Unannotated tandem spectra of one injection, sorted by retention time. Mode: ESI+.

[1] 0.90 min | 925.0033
922.010 999
923.013 218
789.989 147
677.975 90
565.963 65
321.928 50
247.936 38
453.954 38
229.920 37
678.980 31
790.993 27
341.939 23
675.974 23
319.930 21
342.915 21
431.951 20

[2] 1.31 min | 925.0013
922.009 999
923.011 233
789.991 140
677.977 135
321.933 110
565.964 76
433.943 72
453.949 69
790.996 47
229.926 41
545.958 39
247.930 35
228.915 33
249.927 31
236.956 28
678.976 27
319.935 27
342.919 27
341.933 26
543.960 25
339.935 24
657.979 24
175.988 23
431.954 23
675.975 22
655.981 21
361.964 21

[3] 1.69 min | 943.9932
943.986 999
591.929 148
406.488 145
779.575 112
498.815 106
498.490 103
595.869 98
661.800 98
758.077 98
879.579 95
912.700 95
936.268 95
189.098 92
577.819 92
769.994 92
608.895 87
852.084 87
920.949 84
295.213 78
476.812 78
924.858 78
922.018 73
617.765 67
573.763 64
621.393 61
780.969 61
909.165 61
868.796 59

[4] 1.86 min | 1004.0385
943.987 999
944.063 217
945.003 166
946.008 154
157.048 132
531.103 122
789.714 117
944.141 105
762.294 103
670.804 88
912.869 88
913.740 88
950.525 81
267.122 78
660.824 78
915.749 71
941.534 71
829.992 68
990.024 66
992.960 66
701.198 64
760.878 64
876.586 64
880.093 64
941.466 64
826.942 61
843.712 61
867.185 61

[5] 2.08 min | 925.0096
922.010 999
923.012 335
789.994 125
677.978 125
321.931 79
320.917 42
565.957 39
678.992 38
431.947 32
341.929 27
790.993 26
657.969 26
175.988 25
545.962 25
322.933 24
238.956 23
411.942 23
433.939 23
319.928 21
453.948 21
245.939 21
95.013 21

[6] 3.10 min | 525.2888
525.287 999
301.855 162
215.054 135
312.867 132
331.219 129
208.075 121
417.726 116
175.035 113
164.986 110
186.851 107
497.718 107
175.991 102
454.945 102
281.167 99
303.942 96
145.101 94
380.124 94
215.092 91
170.900 88
386.118 85
295.904 83
458.804 83
430.289 80
320.921 77
431.105 77
359.250 74
366.968 74
298.822 72

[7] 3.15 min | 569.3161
569.310 999
337.985 124
232.935 120
302.148 104
211.008 95
366.154 93
234.963 91
150.929 89
245.850 89
306.854 89
244.060 77
341.151 75
392.013 73
545.948 69
134.983 64
255.102 64
329.101 62
216.954 58
501.296 58
399.009 55
482.434 49
435.228 44

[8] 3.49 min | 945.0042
886.949 999
165.088 886
734.442 886
736.939 867
275.164 830
640.846 810
534.822 792
810.910 773
241.105 754
475.866 735
836.012 735
838.435 735
427.841 698
719.926 698
898.047 698
203.060 678
540.128 678
774.276 660
749.996 641
902.014 641
943.359 641
523.200 622
656.863 622
852.224 622
899.042 622
532.938 603
792.040 603
728.719 584

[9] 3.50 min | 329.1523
130.986 999
235.076 632
265.980 619
245.074 607
208.882 569
327.149 544
123.931 531
191.099 519
234.102 519
215.898 493
327.192 493
247.080 480
293.974 468
267.155 455
157.103 430
183.059 417
291.827 417
219.884 392
123.040 379
130.970 354
165.066 303
171.001 253

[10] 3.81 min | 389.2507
389.250 999
149.025 331
202.913 141
183.038 112
190.187 101
307.146 101
186.913 78
194.077 78
197.013 78
223.092 78
263.088 76
271.872 74
156.068 69
274.838 69
348.996 67
327.264 65
291.117 63
351.050 60
149.002 58
256.881 52
143.887 36

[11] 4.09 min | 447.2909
447.292 999
139.012 141
182.979 136
255.042 126
191.110 124
209.129 119
365.153 119
175.915 112
233.068 110
253.077 102
400.962 91
306.175 88
272.926 79
313.205 79
199.039 76
284.850 76
332.962 74
313.666 72
48.943 67
295.121 67
445.246 67
426.777 62
302.107 60
250.861 55
273.886 52

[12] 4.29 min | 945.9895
943.994 999
946.000 103
167.113 96
943.657 95
113.067 92
367.204 90
297.181 84
189.103 82
745.819 82
736.653 80
542.964 79
281.137 77
803.464 77
547.306 75
221.115 74
141.085 71
486.184 71
747.519 71
770.220 71
335.962 69
389.725 69
722.115 69
327.969 67
944.397 67
446.535 66
603.857 66
612.320 66
715.445 66

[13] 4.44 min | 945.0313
654.347 999
794.728 964
254.816 948
233.080 827
304.982 792
367.875 775
499.521 758
261.182 740
239.158 706
811.771 706
259.094 689
309.171 689
456.277 689
697.721 689
831.453 689
834.322 689
151.114 672
738.019 672
291.191 655
647.128 655
758.892 655
868.813 655
908.931 655
942.668 655
488.843 637
226.949 620
326.893 620
386.204 620

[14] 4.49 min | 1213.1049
292.106 999
294.104 317
293.112 219
295.117 190
332.088 175
287.171 152
193.111 144
1046.005 139
221.882 134
291.015 134
257.113 131
329.253 131
618.329 129
266.148 126
241.007 124
107.937 121
179.030 121
725.935 121
176.110 116
179.073 116
922.906 116
174.110 111
391.262 108
498.890 108
293.201 106
463.202 106
689.886 106
714.308 103

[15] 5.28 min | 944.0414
371.876 999
843.920 934
673.335 786
764.107 786
195.100 770
357.146 754
385.204 754
882.738 754
891.064 704
227.162 688
404.842 655
217.077 639
226.956 639
253.105 623
586.990 623
664.069 623
239.127 606
404.970 606
450.232 606
541.937 606
725.293 590
764.640 590
129.991 573
148.103 573
371.381 573
870.773 573
387.225 541
691.030 541

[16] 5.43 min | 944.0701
944.082 999
323.201 864
316.681 850
855.257 805
408.728 761
133.063 730
749.724 715
713.872 700
827.090 686
217.127 671
423.244 671
453.271 671
105.070 656
879.562 656
888.964 641
535.135 611
717.154 611
480.837 597
896.528 597
141.939 581
193.783 581
458.276 581
486.904 581
834.231 581
906.404 581
184.105 566
581.933 566
719.169 552

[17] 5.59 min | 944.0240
226.949 999
827.147 695
183.100 645
265.967 620
362.915 594
808.138 594
857.911 569
528.860 556
158.965 544
730.879 544
600.919 531
871.477 531
300.988 518
322.951 518
788.847 518
104.100 506
381.198 506
284.985 493
822.703 493
216.919 468
631.857 468
691.475 468
820.224 468
228.955 443
855.705 443
672.035 430
761.756 430
832.744 430

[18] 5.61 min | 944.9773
944.989 999
927.217 383
720.795 376
441.723 368
350.871 353
485.978 346
651.354 346
359.830 331
863.745 331
889.438 323
452.162 315
476.234 315
489.280 308
605.901 308
767.749 308
243.942 300
366.275 300
631.097 300
647.887 300
364.929 293
761.217 293
358.733 285
716.083 285
860.399 285
614.827 278
620.848 278
857.567 278
768.769 270

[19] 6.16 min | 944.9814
944.992 999
617.365 794
243.945 766
603.940 766
772.391 753
874.456 712
796.860 670
284.998 657
249.851 643
619.150 643
814.879 643
440.947 602
569.119 602
310.985 575
430.924 575
828.909 575
129.987 561
251.138 547
295.986 547
480.035 547
591.901 547
307.153 534
332.947 534
487.014 534
791.637 534
707.019 520
916.345 520
480.083 506

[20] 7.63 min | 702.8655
226.950 999
362.921 216
158.962 189
430.912 162
498.892 156
294.937 137
665.441 117
671.438 117
265.972 97
460.809 93
571.014 93
549.131 92
492.842 86
91.007 81
622.534 79
664.925 79
227.950 75
263.162 75
337.103 75
437.209 75
178.801 74
197.977 74
383.890 74
94.889 72
123.922 72
129.985 70
365.141 70
620.680 70

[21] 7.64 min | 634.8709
226.950 999
633.156 398
362.922 237
227.958 216
158.967 148
276.185 133
365.130 130
633.251 130
296.945 125
224.878 122
265.986 122
293.143 122
445.363 122
568.109 122
294.947 117
264.940 114
295.965 114
68.024 107
522.832 107
359.080 104
471.974 104
128.948 101
363.188 101
363.783 101
524.752 101
547.827 101
591.001 101
431.903 99

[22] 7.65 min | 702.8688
226.949 999
158.964 473
129.990 164
340.017 131
254.874 129
362.910 124
255.099 122
329.192 122
286.848 112
665.432 110
51.045 108
458.830 105
467.849 105
197.969 103
554.372 101
257.928 98
700.531 98
185.887 96
265.134 96
322.894 96
434.813 94
282.864 91
311.069 91
362.851 91
475.779 91
184.886 89
430.914 87
502.263 87

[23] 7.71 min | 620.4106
620.413 999
617.453 263
266.087 125
599.492 125
226.944 123
216.919 118
294.943 118
321.163 118
59.980 112
277.134 112
413.256 112
586.446 105
618.495 105
311.003 102
129.987 100
131.992 100
175.035 100
226.976 100
511.171 95
617.128 95
331.252 92
265.967 87
352.897 87
357.127 87
382.306 84
549.476 84
340.362 82
362.925 82

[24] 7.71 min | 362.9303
158.965 999
226.954 644
233.074 295
132.992 289
234.153 253
303.218 241
157.902 235
137.008 199
305.205 199
360.234 199
361.160 175
361.247 169
90.974 162
333.209 162
217.106 156
360.385 126
91.056 120

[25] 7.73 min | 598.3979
598.397 999
226.957 196
259.005 170
255.058 164
189.054 153
227.957 153
353.282 150
309.693 135
335.223 135
465.233 135
264.940 132
329.237 132
381.040 130
354.899 127
414.769 127
248.131 121
594.647 118
530.421 115
294.937 112
470.395 109
474.250 107
552.880 107
596.598 107
128.950 104
310.305 104
365.926 104
595.394 104
596.380 104

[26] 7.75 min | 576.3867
576.384 999
265.967 158
573.400 144
513.399 121
503.427 117
167.008 114
442.925 106
256.916 102
175.038 100
353.264 100
129.991 96
158.965 96
365.120 96
320.860 92
277.187 87
573.983 87
243.247 85
264.933 85
297.936 85
439.154 85
528.445 85
304.285 79
306.889 79
226.944 77
290.958 75
337.097 75
336.922 73
517.363 73

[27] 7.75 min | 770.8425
226.951 999
430.912 339
362.927 274
566.886 145
265.961 136
158.965 126
227.958 117
498.899 115
634.860 113
566.902 103
609.918 103
184.097 101
155.190 100
566.914 96
768.555 96
294.946 94
465.216 94
620.319 90
184.032 88
768.484 88
607.915 86
225.042 84
326.898 84
195.009 80
459.875 80
727.604 80
410.266 78
431.139 78

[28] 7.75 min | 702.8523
226.952 999
158.963 322
362.929 241
667.549 121
225.872 116
362.844 111
675.469 111
281.048 106
324.046 103
128.953 101
159.970 101
176.979 98
320.857 98
396.761 98
431.738 98
639.534 98
229.955 96
424.214 96
498.900 96
120.072 93
466.229 93
211.098 91
419.224 91
243.930 89
359.213 89
641.572 89
678.211 89
226.874 86

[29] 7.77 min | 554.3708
554.372 999
226.946 196
158.960 132
447.801 91
551.409 91
136.122 90
486.988 79
376.871 74
368.147 73
493.328 71
130.993 69
353.058 69
551.668 69
551.356 66
551.824 66
198.983 63
422.900 63
371.167 61
223.964 59
338.106 57
552.333 57
216.922 56
252.871 54
265.955 54
437.671 54
362.938 52
216.024 49
401.939 49

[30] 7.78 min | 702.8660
226.952 999
158.965 231
430.916 206
362.926 178
294.940 139
252.875 106
236.004 102
299.015 102
566.901 95
397.149 92
69.063 90
200.946 90
429.889 83
324.988 81
664.787 81
134.174 77
256.970 77
642.938 77
106.968 74
189.092 74
428.839 74
217.074 70
363.916 67
423.101 67
498.904 67
617.010 67
296.900 65
427.859 65

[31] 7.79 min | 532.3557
532.354 999
158.965 217
373.796 133
179.883 123
438.292 113
237.017 108
323.191 106
451.778 106
286.108 103
129.992 98
290.799 98
144.023 96
329.235 96
430.912 93
465.255 93
184.883 89
284.834 89
258.951 86
408.797 86
530.371 86
529.048 81
529.272 81
279.965 76
463.194 76
529.352 76
197.972 71
426.811 71
321.973 69

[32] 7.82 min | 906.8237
226.950 999
362.928 425
294.938 269
158.965 229
90.977 194
329.237 167
227.955 160
872.100 127
512.889 122
641.955 120
510.856 118
230.924 111
300.795 109
278.012 107
221.974 105
319.231 102
487.976 102
217.077 100
296.993 100
508.898 100
84.885 98
105.052 98
587.887 98
797.894 98
621.800 96
162.997 93
298.966 93
654.989 93

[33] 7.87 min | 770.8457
226.951 999
430.912 407
362.926 375
158.960 220
499.908 172
294.941 127
498.903 122
431.909 112
265.961 105
566.898 100
242.931 96
293.763 93
744.500 93
353.035 88
436.063 88
268.959 86
451.195 86
624.874 86
692.825 86
80.878 85
124.918 81
321.962 79
129.990 78
491.911 78
447.889 76
216.927 74
469.948 74
596.146 74

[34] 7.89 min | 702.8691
226.952 999
430.915 233
158.962 195
362.923 193
294.938 123
185.890 96
599.847 92
438.241 85
274.077 82
90.979 78
365.137 78
433.032 76
129.987 75
171.827 75
431.056 75
304.975 73
486.930 73
388.854 71
538.959 71
568.977 71
434.892 70
701.014 70
227.027 68
344.918 68
431.944 68
435.166 68
535.512 68
700.444 68

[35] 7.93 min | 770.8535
226.952 999
362.929 489
430.913 429
158.967 347
294.936 171
265.966 169
265.869 152
715.924 152
758.203 152
498.902 149
566.885 144
301.989 140
489.470 140
129.992 137
135.006 125
413.259 125
63.085 120
427.176 118
467.208 118
69.965 116
401.946 113
427.883 113
198.973 108
353.936 108
163.066 106
430.994 106
537.912 104
563.327 104

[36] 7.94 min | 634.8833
226.951 999
158.962 355
430.913 267
362.927 239
294.928 122
633.142 117
212.937 97
265.970 88
197.080 83
264.998 83
431.924 82
297.123 80
566.939 80
228.913 78
228.958 78
359.872 78
556.988 78
53.023 77
299.152 77
350.272 77
488.907 77
218.915 75
453.809 75
130.991 73
294.892 73
160.945 72
599.413 72
189.163 70

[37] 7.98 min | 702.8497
226.952 999
362.926 311
430.916 275
498.897 262
158.965 207
365.135 181
265.966 156
129.988 107
294.934 96
91.924 85
228.956 82
667.713 79
699.153 76
293.164 69
392.136 69
566.888 69
701.015 69
366.141 66
317.107 62
632.958 62
694.853 62
175.033 61
433.074 61
646.918 60
77.897 59
276.989 59
295.951 59
296.996 59

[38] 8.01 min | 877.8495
226.952 999
265.960 486
401.936 215
333.949 188
430.915 162
469.924 157
498.958 134
404.958 131
606.893 124
673.871 124
524.525 119
706.834 119
348.889 117
288.180 114
529.972 112
605.887 112
516.993 110
234.169 107
336.929 107
430.995 107
105.848 105
242.971 105
362.929 105
537.249 105
538.914 105
604.826 105
455.191 100
474.826 100

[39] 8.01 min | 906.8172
362.927 999
430.912 943
226.951 494
498.898 278
566.885 227
905.148 180
838.822 166
469.925 164
362.963 161
902.929 148
607.925 145
294.944 140
529.881 137
98.063 135
158.962 135
320.974 132
401.939 130
505.857 130
221.965 127
537.908 127
212.995 124
771.864 124
166.828 119
182.049 116
309.273 116
585.412 116
265.962 114
447.919 114

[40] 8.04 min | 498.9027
226.952 999
158.965 771
184.889 207
129.996 182
294.940 179
433.305 128
497.315 128
207.241 118
496.801 118
164.879 110
361.005 110
197.064 105
228.976 105
90.980 102
226.997 102
362.939 102
435.153 102
356.072 100
320.865 97
226.898 95
362.919 95
130.989 92
190.048 90
289.900 90
434.871 85
227.957 82
140.960 79
170.830 79

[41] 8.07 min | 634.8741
226.952 999
158.962 465
362.930 327
294.944 149
430.907 126
265.961 100
225.819 97
228.965 90
362.859 88
99.937 86
363.928 84
417.293 84
160.967 82
543.022 82
601.477 79
312.295 77
498.896 77
632.824 77
129.987 75
227.956 75
324.910 74
364.915 74
416.960 74
489.388 74
428.654 72
348.853 70
497.055 70
168.076 68

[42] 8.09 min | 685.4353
685.442 999
158.965 308
226.950 153
57.015 150
271.149 147
682.070 147
165.089 144
354.843 144
265.965 130
215.180 127
320.939 127
441.328 127
311.298 124
581.944 121
262.905 118
315.222 118
415.268 118
677.704 118
130.964 115
341.027 115
185.891 112
485.783 112
197.975 109
235.925 109
344.229 109
488.891 107
294.934 104
311.878 104

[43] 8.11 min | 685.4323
685.432 999
158.966 220
216.975 178
129.991 175
226.955 145
316.986 131
90.979 128
284.847 128
243.942 126
197.047 123
269.119 121
227.948 116
360.933 116
112.959 113
210.120 109
333.950 109
580.068 106
60.057 104
547.236 104
154.050 101
255.935 101
339.203 101
327.293 99
413.264 99
681.113 99
285.069 96
314.861 96
47.952 94

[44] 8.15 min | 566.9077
226.952 999
158.962 326
129.988 148
363.936 128
362.930 113
303.231 99
294.939 95
165.017 91
218.921 87
265.973 87
384.861 82
423.243 82
497.302 82
415.247 80
116.136 79
546.209 79
73.086 77
228.953 76
365.127 74
161.025 72
152.875 71
226.748 71
430.895 71
160.967 68
431.901 66
320.864 65
476.990 65
225.009 61

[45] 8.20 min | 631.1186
226.950 999
158.964 371
362.926 217
294.946 200
430.924 165
287.087 154
129.992 152
158.988 149
557.899 144
413.288 133
627.451 133
272.200 127
329.152 122
359.883 122
373.346 122
429.872 116
439.137 114
236.909 111
320.956 108
362.041 108
420.878 108
629.433 108
227.945 106
427.867 106
150.838 103
227.966 103
265.964 103
611.529 103

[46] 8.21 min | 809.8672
226.951 999
401.930 382
265.961 327
362.925 277
430.910 246
566.885 199
379.918 186
660.806 175
605.895 167
184.070 157
333.950 149
340.075 149
469.914 146
250.150 136
431.916 136
759.990 136
304.966 133
404.922 125
504.239 123
103.895 118
467.943 118
336.006 115
365.975 115
647.752 115
686.407 115
702.893 115
774.061 115
129.982 112

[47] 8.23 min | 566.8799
226.953 999
158.967 504
227.955 232
231.018 151
287.145 151
428.897 136
107.090 127
226.986 122
129.985 116
478.856 116
482.274 116
279.021 113
351.204 113
459.142 113
231.063 107
435.279 107
227.022 101
295.002 101
89.007 98
225.884 98
184.886 96
529.410 93
507.272 84
228.961 81
366.901 81
404.071 81
544.882 78
546.321 78

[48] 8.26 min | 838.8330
226.953 999
362.927 388
430.911 328
158.964 321
227.956 190
294.938 163
265.963 156
432.926 147
260.926 134
197.975 127
159.975 112
145.067 109
294.995 107
420.899 107
293.893 103
296.952 103
405.127 103
122.928 98
129.981 98
359.873 98
388.957 98
198.975 96
200.944 96
427.074 96
603.854 96
605.904 96
363.928 94
252.870 91

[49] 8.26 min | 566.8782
226.952 999
158.962 448
294.935 153
227.958 147
59.923 101
362.933 92
198.989 90
265.964 85
214.091 80
199.101 79
293.971 79
292.888 71
129.989 69
430.918 69
477.026 69
565.250 69
315.872 66
565.303 66
496.305 65
158.928 62
162.049 60
228.961 60
238.977 60
364.904 60
457.324 60
425.875 58
50.944 57
197.981 57

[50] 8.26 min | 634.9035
226.951 999
362.929 439
158.967 383
430.914 289
294.945 182
265.964 100
129.989 93
227.954 93
375.941 93
363.925 91
175.206 86
427.857 86
487.366 84
323.932 83
503.031 83
57.053 81
197.975 81
137.022 77
164.900 77
296.973 76
631.429 76
159.968 74
498.891 72
613.051 70
364.935 69
154.072 67
156.999 67
342.961 67

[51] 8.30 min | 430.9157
226.952 999
158.964 853
429.312 326
95.058 136
311.303 136
309.200 134
312.303 126
184.897 123
261.987 123
383.011 116
129.988 113
156.946 113
237.155 108
86.893 105
429.248 103
303.042 95
159.965 92
226.992 92
289.177 92
182.896 90
429.206 90
90.972 85
285.103 80
388.342 80
428.325 80
363.219 77
428.362 77
294.982 74

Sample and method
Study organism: Homo sapiens
Instrument: maXis
Preparation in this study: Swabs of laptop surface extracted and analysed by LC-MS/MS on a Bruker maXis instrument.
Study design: Swab samples were collected from a laptop surface and analysed by LC-MS/MS to profile surface chemistry.
Run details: material: laptop surface swab; setting: laptop surface
Dataset: laptop v3
